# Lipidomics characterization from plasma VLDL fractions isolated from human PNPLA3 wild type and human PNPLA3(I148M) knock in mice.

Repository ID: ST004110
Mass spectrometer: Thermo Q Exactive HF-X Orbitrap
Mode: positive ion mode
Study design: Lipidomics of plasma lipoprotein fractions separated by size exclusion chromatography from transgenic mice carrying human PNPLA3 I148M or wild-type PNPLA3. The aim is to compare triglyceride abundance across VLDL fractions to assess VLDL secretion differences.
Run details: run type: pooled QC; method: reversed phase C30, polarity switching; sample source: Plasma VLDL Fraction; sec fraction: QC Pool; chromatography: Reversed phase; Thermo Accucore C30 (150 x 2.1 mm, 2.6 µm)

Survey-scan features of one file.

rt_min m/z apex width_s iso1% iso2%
22.76 284.2944 2.3e5 6 - -
22.76 408.3314 2.3e5 11 - -
22.76 432.2796 2.2e5 6 - -
22.76 733.7247 2.1e5 8 - -
22.76 286.2371 2.0e5 18 - -
22.77 680.6339 6.4e5 7 - -
22.77 681.4832 6.2e5 8 - -
22.77 217.1948 6.1e5 5 - -
22.77 610.5950 4.9e5 9 - -
22.77 331.1120 4.6e5 223 - -
22.77 261.2573 3.7e5 6 - -
22.77 704.7127 3.2e5 6 - -
22.77 746.6588 2.8e5 4 - -
22.77 265.2019 2.7e5 8 - -
22.77 202.1378 2.4e5 15 - -
22.77 329.2443 2.4e5 7 - -
22.77 231.1348 2.3e5 13 - -
22.77 246.1200 2.1e5 9 - -
22.77 327.3026 2.1e5 4 - -
22.78 333.2993 6.2e5 14 - -
22.78 282.2786 6.0e5 14 - -
22.78 263.1247 4.6e5 40 - -
22.78 684.6114 4.0e5 20 - -
22.78 582.5639 4.0e5 9 - -
22.78 290.2334 3.2e5 10 - -
22.78 205.1949 3.1e5 5 - -
22.78 857.8791 3.1e5 98 - -
22.78 648.6294 3.0e5 21 - -
22.78 213.0866 2.9e5 34 - -
22.78 995.9858 2.8e5 2 76 -
22.78 285.2571 2.8e5 4 - -
22.78 620.5986 2.5e5 29 - -
22.78 650.6345 2.2e5 3 - -
22.78 551.5211 2.2e5 4 - -
22.78 452.3575 2.2e5 5 - -
22.78 302.2330 2.0e5 9 - -
22.78 536.5043 2.0e5 4 - -
22.78 248.1238 1.9e5 10 - -
22.78 708.7048 1.8e5 9 - -
22.79 219.2104 5.8e5 5 - -
